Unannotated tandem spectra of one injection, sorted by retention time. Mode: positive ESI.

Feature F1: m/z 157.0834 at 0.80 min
peak_mz: 97.0161; 105.0364; 106.9879; 108.9509; 111.0508; 125.0045; 128.9446; 139.0529; 152.9911; 157.0839
Rel. Int.: 4; 4; 3; 4; 2; 3; 4; 5; 3; 100

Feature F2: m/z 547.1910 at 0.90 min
peak_mz: 150.0668; 163.0788; 223.0884; 225.0074; 233.0357; 233.0794; 244.1474; 306.0514; 330.9694; 337.0391; 337.1071; 338.0573; 338.1152; 339.1236; 366.1407; 414.2172; 441.0703; 545.2781
Rel. Int.: 4; 5; 3; 4; 4; 33; 5; 4; 5; 8; 100; 4; 18; 8; 5; 3; 4; 3

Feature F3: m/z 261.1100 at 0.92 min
peak_mz: 117.0831; 132.9031; 157.0654; 168.1436; 170.1154; 197.1239; 203.0861; 214.1524; 215.1435; 219.0429; 227.0470; 238.0644; 242.0636; 243.0132; 243.1324; 244.1247; 261.1090
Rel. Int.: 6; 5; 5; 7; 8; 6; 5; 5; 7; 22; 4; 5; 7; 9; 28; 2; 100

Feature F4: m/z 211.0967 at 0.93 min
peak_mz: 105.0362; 149.0570; 150.0585; 154.0891; 164.1039; 178.0499
Rel. Int.: 29; 100; 8; 9; 6; 15

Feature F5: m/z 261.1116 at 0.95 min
peak_mz: 110.0618; 132.0344; 171.0708; 179.0182; 193.0882; 200.1793; 201.9776; 208.0505; 213.0334; 224.0838; 226.1185; 237.0063; 241.0725; 243.1331; 243.2061; 244.1114; 244.1495; 261.1091
Rel. Int.: 6; 7; 7; 4; 2; 4; 2; 5; 5; 6; 3; 5; 4; 21; 6; 7; 5; 100

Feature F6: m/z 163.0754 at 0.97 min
peak_mz: 105.0375; 163.0794
Rel. Int.: 22; 100

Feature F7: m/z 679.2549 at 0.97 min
peak_mz: 337.0363; 337.1067; 338.1065; 365.0545; 365.1355; 366.1381
Rel. Int.: 4; 59; 9; 6; 100; 27

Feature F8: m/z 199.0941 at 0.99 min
peak_mz: 97.0654; 105.0333; 160.9951; 163.0810; 167.0352; 178.9856; 180.0681; 181.0851; 181.1645; 196.9885; 197.0487; 199.0922
Rel. Int.: 9; 9; 9; 11; 11; 14; 11; 13; 7; 9; 7; 100

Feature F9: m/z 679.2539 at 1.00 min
peak_mz: 337.1046; 338.1073; 364.9883; 365.1363; 366.1412; 367.1394; 379.1550
Rel. Int.: 60; 10; 3; 100; 29; 7; 2

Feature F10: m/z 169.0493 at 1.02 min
peak_mz: 109.0990; 124.0749; 125.1006; 153.0913; 162.0184
Rel. Int.: 97; 100; 80; 65; 61

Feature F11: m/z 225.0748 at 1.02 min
peak_mz: 124.0764; 137.0531; 180.0847; 190.9614; 202.2603; 203.0352; 207.1292; 209.0840; 221.0061; 221.0353; 225.0758
Rel. Int.: 13; 18; 17; 12; 5; 21; 16; 12; 20; 9; 100

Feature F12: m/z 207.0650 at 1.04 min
peak_mz: 105.0375; 106.0381; 129.0175; 160.9890; 161.0232; 163.2130; 189.0528; 190.0455; 207.0648
Rel. Int.: 23; 20; 24; 23; 21; 15; 20; 27; 100

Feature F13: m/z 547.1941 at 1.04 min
peak_mz: 231.0739; 233.0823; 242.2680; 247.9782; 249.0541; 256.0765; 337.0003; 337.1060; 338.0298; 338.0592; 338.1112; 339.0658; 339.1134; 342.1348; 365.0600; 365.1254; 383.0276; 414.1784
Rel. Int.: 5; 15; 3; 3; 3; 3; 3; 100; 3; 4; 23; 5; 5; 3; 3; 4; 3; 3

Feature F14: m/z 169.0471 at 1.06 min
peak_mz: 111.0388; 141.0708; 169.0462
Rel. Int.: 15; 13; 100

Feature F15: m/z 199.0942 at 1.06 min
peak_mz: 99.0987; 100.0458; 108.0753; 116.9352; 125.0659; 129.0607; 139.0255; 139.0427; 139.0750; 144.9574; 179.0204; 181.0909; 182.0824; 183.0529; 193.0445; 199.0929
Rel. Int.: 10; 9; 7; 5; 12; 3; 8; 6; 7; 14; 8; 11; 6; 11; 6; 100

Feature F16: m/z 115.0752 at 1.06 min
peak_mz: 97.0603; 115.0785
Rel. Int.: 15; 100

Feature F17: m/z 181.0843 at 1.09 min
peak_mz: 144.1025; 157.0863; 159.9510; 159.9768; 166.0988
Rel. Int.: 31; 52; 80; 100; 64

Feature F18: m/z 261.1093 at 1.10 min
peak_mz: 88.1107; 105.0281; 113.0608; 130.0880; 132.1015; 145.0059; 183.1048; 184.1683; 194.0630; 203.0571; 226.1745; 243.1488; 244.1419; 244.1664; 244.1973; 259.1767; 259.2015; 261.1061
Rel. Int.: 11; 8; 10; 5; 9; 7; 13; 4; 11; 7; 8; 6; 6; 7; 6; 6; 6; 100

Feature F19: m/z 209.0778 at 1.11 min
peak_mz: 105.0333; 149.0557; 155.0571; 163.1119; 169.0997; 193.0808; 209.0739
Rel. Int.: 22; 34; 9; 23; 16; 13; 100

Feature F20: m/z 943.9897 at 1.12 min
peak_mz: 104.1082; 336.9997; 359.0387; 405.0175; 431.1435; 462.9477; 479.2018; 480.9915; 540.3818; 665.2040; 715.8436; 727.0545; 795.0764; 795.2074; 800.5373; 903.9527; 906.0244
Rel. Int.: 61; 100; 53; 46; 27; 51; 20; 76; 43; 35; 48; 68; 43; 34; 78; 34; 31

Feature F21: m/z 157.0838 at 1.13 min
peak_mz: 97.0685; 125.0039
Rel. Int.: 100; 52

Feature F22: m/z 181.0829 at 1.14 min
peak_mz: 95.0498; 104.0579; 105.0382; 105.0692; 106.0752; 159.9663; 162.0472; 163.0394; 163.0703; 163.1371
Rel. Int.: 34; 16; 34; 100; 29; 47; 23; 18; 39; 33

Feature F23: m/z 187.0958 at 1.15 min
peak_mz: 88.1109; 98.0967; 126.0497; 127.0284; 154.0937; 170.1068; 185.1156; 187.0938
Rel. Int.: 10; 8; 6; 10; 11; 13; 9; 100

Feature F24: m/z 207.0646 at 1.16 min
peak_mz: 149.1375; 171.0638; 197.0012
Rel. Int.: 70; 83; 100

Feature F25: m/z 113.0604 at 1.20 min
peak_mz: 85.0659; 96.0558; 113.0630
Rel. Int.: 11; 17; 100

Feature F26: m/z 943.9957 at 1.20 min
peak_mz: 326.0602; 369.7663; 388.1993; 507.2163; 564.8224; 661.0430; 669.0657; 771.2275; 902.0530; 910.2737; 943.9941
Rel. Int.: 9; 3; 9; 10; 6; 13; 8; 5; 9; 4; 100

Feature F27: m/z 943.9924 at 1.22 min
peak_mz: 197.0685; 230.9925; 239.0796; 441.1256; 480.9983; 484.1169; 534.9141; 642.0168; 678.8745; 742.9984; 761.1028; 766.0139; 784.0450; 901.9727; 904.1265; 922.0464; 937.0912
Rel. Int.: 100; 51; 40; 50; 52; 27; 43; 40; 46; 40; 56; 29; 35; 62; 37; 56; 16

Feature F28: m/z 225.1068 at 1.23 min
peak_mz: 97.0269; 101.0232; 138.0581; 172.9961; 179.0711; 191.1679; 196.1247; 206.1125; 214.0205; 219.9136; 225.1096
Rel. Int.: 19; 4; 12; 12; 12; 10; 8; 17; 11; 9; 100

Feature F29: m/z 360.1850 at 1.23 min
peak_mz: 105.0172; 105.0353; 149.9842; 156.0560; 159.0765; 163.0747; 164.0272; 164.0683; 180.1080; 199.0643; 213.1446; 219.0848; 221.0844; 262.0537; 321.2091; 339.2149; 344.1457; 355.0791
Rel. Int.: 16; 30; 3; 8; 8; 100; 10; 8; 7; 10; 6; 6; 8; 6; 8; 5; 10; 7

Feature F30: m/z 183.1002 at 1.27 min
peak_mz: 107.0809; 108.0658; 121.0618; 125.0363; 136.9466; 159.9635; 165.0868; 167.0300; 172.9445; 183.0977
Rel. Int.: 10; 12; 6; 14; 8; 16; 24; 11; 11; 100

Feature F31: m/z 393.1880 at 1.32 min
peak_mz: 149.0298; 168.1062; 173.1018; 183.0731; 183.1017; 184.1017; 202.1078; 231.0403; 232.9828; 233.0219; 233.0742; 234.0820; 236.0147; 246.0379; 283.9669; 337.0736; 345.1506; 391.1108
Rel. Int.: 7; 7; 12; 9; 7; 5; 5; 8; 5; 9; 100; 26; 5; 6; 7; 6; 6; 5

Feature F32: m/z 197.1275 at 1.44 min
peak_mz: 105.0352; 151.0413; 168.1061; 179.0703; 179.1189; 180.1174; 197.1251
Rel. Int.: 22; 11; 12; 18; 46; 13; 100

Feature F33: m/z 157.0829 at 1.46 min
peak_mz: 112.1071; 157.0851
Rel. Int.: 20; 100

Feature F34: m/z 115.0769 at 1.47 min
peak_mz: 97.0615; 115.0755
Rel. Int.: 25; 100

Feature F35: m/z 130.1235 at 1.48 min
peak_mz: 95.0903; 130.1224
Rel. Int.: 20; 100

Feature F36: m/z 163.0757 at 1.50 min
peak_mz: 105.0150; 105.0352; 106.0382; 163.0777
Rel. Int.: 23; 47; 14; 100

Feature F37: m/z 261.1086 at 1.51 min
peak_mz: 169.0020; 172.0735; 179.0023; 183.1296; 198.1528; 243.0279; 243.1969; 259.1009; 261.1079
Rel. Int.: 6; 6; 6; 4; 5; 6; 9; 5; 100

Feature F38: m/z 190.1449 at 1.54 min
peak_mz: 86.1011; 97.1006; 112.1132; 155.0786; 157.0307; 171.0951; 172.0807; 172.1334; 173.0818; 179.8028; 190.1455
Rel. Int.: 15; 5; 16; 9; 9; 6; 16; 9; 8; 8; 100

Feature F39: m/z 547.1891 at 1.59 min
peak_mz: 160.9958; 175.0435; 208.0179; 230.1294; 233.0765; 234.0850; 272.0508; 285.0678; 291.0027; 312.1536; 319.2253; 337.1019; 338.1101; 340.1102; 340.9773; 365.1169; 371.0430; 441.1030
Rel. Int.: 3; 3; 3; 2; 13; 3; 2; 4; 2; 3; 2; 100; 15; 4; 3; 3; 3; 2

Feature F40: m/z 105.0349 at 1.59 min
peak_mz: 105.0061; 105.0353; 105.0642
Rel. Int.: 16; 100; 23

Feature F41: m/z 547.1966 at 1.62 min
peak_mz: 151.0773; 204.1528; 233.0766; 234.0790; 256.9535; 285.0198; 335.2629; 337.1029; 338.0622; 338.1081; 339.1187; 354.0979; 377.1925; 387.1141; 407.0576; 474.9202; 526.9883; 527.1478
Rel. Int.: 4; 2; 18; 4; 2; 3; 3; 100; 3; 19; 5; 2; 3; 2; 3; 2; 3; 2

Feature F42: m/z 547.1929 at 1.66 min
peak_mz: 149.0603; 229.1573; 231.1696; 233.0596; 233.0833; 234.0764; 237.0884; 243.0130; 261.1030; 302.9753; 337.1031; 338.1104; 339.1194; 345.1804; 365.0864; 542.9313
Rel. Int.: 2; 5; 4; 4; 10; 3; 2; 3; 3; 2; 100; 18; 3; 3; 3; 2

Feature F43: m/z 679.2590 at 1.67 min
peak_mz: 337.0084; 337.1039; 338.1044; 339.1173; 364.9576; 365.0445; 365.1374; 365.2348; 366.1365; 367.1226
Rel. Int.: 4; 54; 14; 2; 2; 3; 100; 2; 24; 4

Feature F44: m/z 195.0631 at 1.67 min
peak_mz: 93.0526; 120.0805; 133.0489; 136.9247; 139.0263; 176.0936; 178.1261; 178.9896; 179.0678; 195.0633
Rel. Int.: 12; 8; 10; 7; 11; 9; 8; 8; 8; 100

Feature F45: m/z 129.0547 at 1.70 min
peak_mz: 111.0799; 123.0968; 129.0570
Rel. Int.: 14; 16; 100

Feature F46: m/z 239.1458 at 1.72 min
peak_mz: 89.0320; 89.0666; 95.0797; 105.0389; 123.1177; 129.0521; 132.0975; 133.0921; 163.0504; 163.0767; 177.1136; 194.0818; 205.1927; 221.0763; 221.1305; 222.0582; 223.0052; 239.1445
Rel. Int.: 6; 10; 7; 9; 8; 8; 9; 15; 18; 18; 12; 7; 5; 7; 5; 7; 7; 100

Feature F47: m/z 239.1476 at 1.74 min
peak_mz: 89.0639; 105.0160; 105.0339; 105.1447; 123.0840; 126.0685; 133.0808; 145.0974; 163.0282; 163.0740; 177.1087; 179.0992; 193.0727; 206.0302
Rel. Int.: 37; 20; 29; 7; 9; 28; 100; 25; 23; 71; 5; 24; 32; 12

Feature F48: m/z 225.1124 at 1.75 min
peak_mz: 86.0984; 107.0511; 109.1010; 140.0698; 149.0776; 149.1290; 164.0511; 168.1437; 181.0689; 181.1157; 190.9577; 192.0641; 196.0730; 207.1835; 214.0246; 214.9487; 218.9449; 223.0906
Rel. Int.: 83; 60; 56; 78; 84; 88; 48; 100; 47; 93; 39; 31; 64; 52; 65; 62; 56; 69

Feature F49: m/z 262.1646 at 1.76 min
peak_mz: 102.0553; 117.0897; 156.1076; 166.1291; 184.1354; 186.1448; 200.1678; 201.0811; 202.1386; 203.1402; 206.0840; 207.1306; 209.1574; 221.0681; 226.1526; 240.0225; 244.1576; 262.1638
Rel. Int.: 4; 1; 2; 1; 27; 1; 1; 1; 12; 2; 2; 2; 1; 1; 3; 1; 7; 100

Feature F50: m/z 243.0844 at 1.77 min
peak_mz: 100.0794; 140.0539; 155.0735; 163.0333; 165.0384; 165.0562; 173.0771; 180.0430; 181.0488; 182.0496; 183.0701; 192.9778; 195.0594; 207.0432; 209.1162; 225.0726; 228.1512; 243.0811
Rel. Int.: 31; 32; 87; 21; 20; 25; 36; 22; 100; 21; 21; 26; 45; 27; 23; 50; 35; 100

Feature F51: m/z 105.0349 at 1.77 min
peak_mz: 95.0479; 100.9846; 105.0354
Rel. Int.: 4; 9; 100

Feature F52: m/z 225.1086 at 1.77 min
peak_mz: 102.0357; 109.0993; 180.1001; 187.0707; 193.0516; 207.0237; 213.1105; 225.1081
Rel. Int.: 13; 10; 9; 8; 9; 10; 12; 100

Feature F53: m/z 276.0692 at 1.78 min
peak_mz: 91.0520; 101.0772; 155.1070; 160.0945; 190.0238; 192.0878; 200.0628; 211.1812; 216.1323; 223.1051; 230.0368; 240.1857; 258.0566; 260.0947; 274.1066; 274.1214; 274.1673; 276.0689
Rel. Int.: 2; 2; 2; 2; 3; 2; 2; 2; 3; 3; 2; 2; 6; 2; 3; 3; 5; 100

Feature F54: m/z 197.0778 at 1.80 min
peak_mz: 93.0734; 95.0479; 103.0425; 105.0271; 115.0383; 130.0817; 137.0575; 151.0737; 154.0383; 156.9678; 160.9990; 179.0645; 194.0132; 197.0751
Rel. Int.: 18; 13; 11; 17; 21; 13; 13; 10; 25; 14; 19; 12; 15; 100

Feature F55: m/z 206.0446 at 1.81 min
peak_mz: 86.0870; 105.0298; 140.1159; 147.1239; 159.0720; 165.1246; 177.0652; 178.0522; 178.9944; 197.0133
Rel. Int.: 45; 100; 65; 68; 61; 76; 71; 36; 59; 62

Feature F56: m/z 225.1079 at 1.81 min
peak_mz: 151.0753; 192.0526; 207.0834; 209.0802; 209.1248; 209.1474; 225.1080
Rel. Int.: 11; 12; 17; 22; 16; 18; 100

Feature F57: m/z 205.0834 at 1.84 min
peak_mz: 97.0676; 158.0737; 158.1512; 171.1097; 186.1478; 197.0112; 205.0821
Rel. Int.: 12; 13; 17; 12; 15; 9; 100

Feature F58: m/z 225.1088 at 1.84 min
peak_mz: 161.1318; 163.0955; 165.0515; 166.0877; 167.0648; 167.1376; 190.1305; 206.0776; 209.1739; 225.1102
Rel. Int.: 7; 11; 11; 17; 10; 11; 9; 5; 10; 100

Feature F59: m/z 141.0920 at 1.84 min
peak_mz: 81.0665; 95.0545; 95.0844; 97.0703; 108.9580; 141.0928
Rel. Int.: 25; 26; 16; 30; 18; 100

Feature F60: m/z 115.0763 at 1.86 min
peak_mz: 97.0667; 115.0760
Rel. Int.: 11; 100

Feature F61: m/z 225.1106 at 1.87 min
peak_mz: 97.1017; 113.0560; 139.0749; 159.9592; 164.0603; 165.0347; 165.0647; 168.1247; 180.0455; 197.0947; 199.0970; 207.0734; 207.1082; 207.1374; 219.0630; 225.1104
Rel. Int.: 8; 14; 14; 6; 9; 7; 8; 4; 8; 13; 11; 15; 5; 10; 8; 100

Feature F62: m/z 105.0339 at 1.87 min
peak_mz: 95.0383; 105.0347
Rel. Int.: 23; 100

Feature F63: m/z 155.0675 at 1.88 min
peak_mz: 93.0726; 138.0559; 155.0652
Rel. Int.: 11; 10; 100

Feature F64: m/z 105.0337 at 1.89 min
peak_mz: 103.5504; 104.9954; 105.0338; 105.0738
Rel. Int.: 18; 17; 100; 15

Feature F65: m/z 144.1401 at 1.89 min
peak_mz: 97.0619; 120.9823; 121.9954; 125.0967; 126.0920; 127.0445; 128.0892
Rel. Int.: 80; 69; 100; 46; 80; 72; 36

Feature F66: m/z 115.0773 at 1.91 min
peak_mz: 97.0682; 115.0749
Rel. Int.: 12; 100

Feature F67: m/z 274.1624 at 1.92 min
peak_mz: 135.0784; 156.0959; 158.0325; 159.1060; 166.0850; 170.1280; 174.0742; 175.0713; 195.0999; 198.1414; 202.1310; 203.0761; 218.0984; 220.1337; 227.1680; 228.1477; 256.1626; 257.0700
Rel. Int.: 83; 43; 66; 63; 100; 53; 61; 49; 52; 43; 59; 74; 49; 61; 48; 86; 43; 86

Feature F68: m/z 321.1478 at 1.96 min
peak_mz: 105.0781; 147.0418; 157.1004; 188.1325; 201.0759; 223.0825; 228.1175; 259.0316; 269.0977; 276.0888; 279.0126; 297.2998; 303.1417; 304.1517; 312.0698; 319.1559; 319.2116; 321.1492
Rel. Int.: 12; 12; 10; 22; 13; 13; 11; 11; 9; 9; 10; 12; 73; 13; 12; 30; 9; 100

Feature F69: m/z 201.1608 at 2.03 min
peak_mz: 84.0461; 95.0833; 97.0680; 105.0387; 118.0904; 119.0866; 123.8348; 125.0596; 139.0800; 156.1417; 165.0936; 167.0729; 168.1087; 171.0809; 183.1050; 184.1387; 199.0442; 201.1575
Rel. Int.: 3; 2; 3; 2; 2; 3; 2; 2; 3; 4; 3; 3; 4; 2; 4; 5; 3; 100

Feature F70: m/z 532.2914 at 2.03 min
peak_mz: 126.1294; 130.1189; 172.1040; 172.1316; 188.1129; 190.0360; 190.1423; 191.1483; 201.0533
Rel. Int.: 3; 4; 2; 12; 3; 3; 100; 11; 3

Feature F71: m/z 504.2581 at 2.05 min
peak_mz: 112.1139; 130.1243; 172.1296; 190.1430; 191.1447; 299.0782; 300.1278; 337.1117; 359.0491
Rel. Int.: 5; 4; 12; 100; 11; 2; 2; 3; 2

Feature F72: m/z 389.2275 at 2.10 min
peak_mz: 84.0765; 95.0910; 128.0730; 142.0744; 142.0913; 172.1356; 183.0754; 185.0809; 190.1453; 201.0163; 203.1065; 204.1536; 227.0643; 255.1217; 262.0346; 263.1696; 387.1730; 389.2284
Rel. Int.: 8; 10; 11; 12; 15; 10; 11; 9; 9; 8; 11; 12; 8; 8; 10; 9; 8; 100

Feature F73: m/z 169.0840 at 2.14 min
peak_mz: 98.9845; 99.0684; 105.0721; 109.0594; 123.0471; 123.0825; 141.0545; 150.0922; 150.1147; 150.1504; 150.1958; 169.0838
Rel. Int.: 9; 5; 5; 9; 5; 5; 5; 2; 2; 2; 2; 100

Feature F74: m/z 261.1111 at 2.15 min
peak_mz: 95.0472; 118.0072; 146.0407; 153.0592; 168.0943; 170.1068; 186.1437; 196.1073; 196.1332; 198.1165; 198.1403; 217.1543; 227.1355; 242.1223; 242.1414; 242.1687; 243.1221; 259.1140
Rel. Int.: 30; 38; 45; 29; 34; 30; 60; 29; 83; 29; 35; 31; 30; 39; 43; 100; 52; 35

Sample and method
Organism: Homo sapiens
Acquired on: maXis
Material: skin swab
Method: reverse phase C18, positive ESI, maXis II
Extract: 80% methanol
Treatment: decomposition of donor body outdoors
Clinical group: deceased
Data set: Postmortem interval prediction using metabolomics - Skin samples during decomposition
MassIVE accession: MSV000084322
